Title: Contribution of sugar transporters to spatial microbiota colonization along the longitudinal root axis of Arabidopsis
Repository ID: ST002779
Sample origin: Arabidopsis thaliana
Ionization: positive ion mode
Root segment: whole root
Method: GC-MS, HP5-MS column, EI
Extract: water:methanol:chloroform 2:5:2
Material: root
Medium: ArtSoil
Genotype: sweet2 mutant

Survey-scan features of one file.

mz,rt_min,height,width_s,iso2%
230.1,12.97,2.6e4,2,-
100.1,13.02,2.6e4,2,-
204.1,13.04,1.2e5,1,9
217.1,13.04,1.2e5,1,9
73.1,13.04,1.1e5,2,-
333.2,13.04,3.0e4,1,17
260.1,13.05,4.1e4,2,10
156.1,13.25,1.3e5,2,-
147.1,13.26,4.2e5,2,9
227.1,13.26,4.2e5,1,12
73.1,13.26,3.9e5,2,-
203.1,13.26,2.9e5,1,-
317.2,13.26,1.5e5,2,-
319.1,13.26,1.4e5,2,13
205.1,13.26,1.2e5,2,12
204.1,13.26,9.2e4,2,-
128.1,13.26,7.9e4,2,-
216.1,13.26,7.2e4,1,-
218.1,13.26,7.0e4,2,-
103.1,13.26,7.0e4,2,8
155.1,13.26,6.3e4,2,-
129.1,13.26,5.8e4,2,-
189.1,13.26,5.0e4,2,-
126.1,13.26,4.7e4,2,-
188.1,13.26,4.3e4,1,-
133.0,13.26,3.8e4,2,-
344.2,13.26,3.7e4,2,-
117.0,13.26,3.5e4,2,13
131.0,13.26,3.2e4,2,-
345.2,13.26,3.1e4,2,-
211.1,13.26,2.9e4,1,-
157.1,13.26,2.8e4,2,-
217.1,13.26,2.0e5,2,-
307.1,13.26,6.0e4,2,15
243.1,13.51,1.2e5,2,-
171.1,13.51,1.2e5,2,11
100.0,13.51,5.5e4,2,-
186.1,13.51,4.7e4,2,-
217.1,13.52,9.2e4,2,-
333.1,13.52,5.5e4,2,18
292.1,13.52,4.7e4,2,17
103.0,13.52,3.4e4,3,-
205.1,13.52,8.8e4,2,15
394.2,13.52,2.7e4,2,22
299.1,13.53,6.1e4,2,-
357.1,13.53,5.8e4,2,15
156.1,13.56,1.3e6,2,5
155.1,13.56,5.1e5,2,-
75.0,13.56,1.4e5,3,-
128.1,13.56,9.7e4,2,-
131.0,13.56,9.3e4,2,-
145.1,13.56,6.5e4,2,-
100.0,13.56,4.7e4,2,-
230.1,13.56,4.2e4,2,-
139.1,13.56,4.2e4,2,-
142.1,13.56,3.5e4,2,-
116.0,13.56,3.4e4,2,-
115.0,13.56,3.2e4,2,-
73.1,13.56,4.9e5,3,-
245.1,13.56,4.3e5,2,9
203.1,13.56,1.7e5,2,-
347.2,13.56,1.2e5,2,16
229.1,13.56,6.8e4,2,-
74.1,13.56,6.4e4,3,-
114.1,13.56,4.9e4,2,-
204.1,13.56,4.7e4,2,-
126.1,13.56,4.6e4,2,-
227.1,13.56,4.6e4,2,-
362.2,13.56,4.1e4,2,16
273.1,13.56,3.9e4,2,12
301.1,13.56,3.8e4,2,18
129.1,13.56,3.4e4,4,-
130.1,13.56,3.4e4,2,-
188.1,13.56,3.2e4,2,-
132.0,13.56,2.9e4,2,-
147.1,13.56,2.9e5,5,13
133.0,13.56,4.7e4,3,-
257.1,13.57,3.4e4,3,-
232.1,13.57,7.9e4,2,11
217.1,13.58,7.2e5,1,11
450.2,13.58,6.7e4,1,23
305.1,13.58,4.4e4,2,19
191.1,13.58,4.1e4,2,11
292.1,13.62,3.0e4,2,14
295.1,13.69,2.9e4,2,11
292.1,13.75,3.9e4,2,15
334.2,13.85,3.1e4,2,17
73.1,13.89,8.9e4,5,-
429.1,13.89,9.9e4,2,30
355.1,13.89,5.5e4,2,27
221.1,13.89,5.0e4,2,13
341.0,13.89,3.9e4,2,23
281.0,13.89,2.6e4,2,21
204.1,13.97,6.3e4,2,10
191.1,13.97,3.1e4,2,-
147.1,14.01,1.6e5,3,14
73.1,14.01,1.2e5,3,-
273.1,14.01,2.1e5,2,10
347.1,14.01,5.4e4,2,18
363.1,14.01,4.8e4,2,16
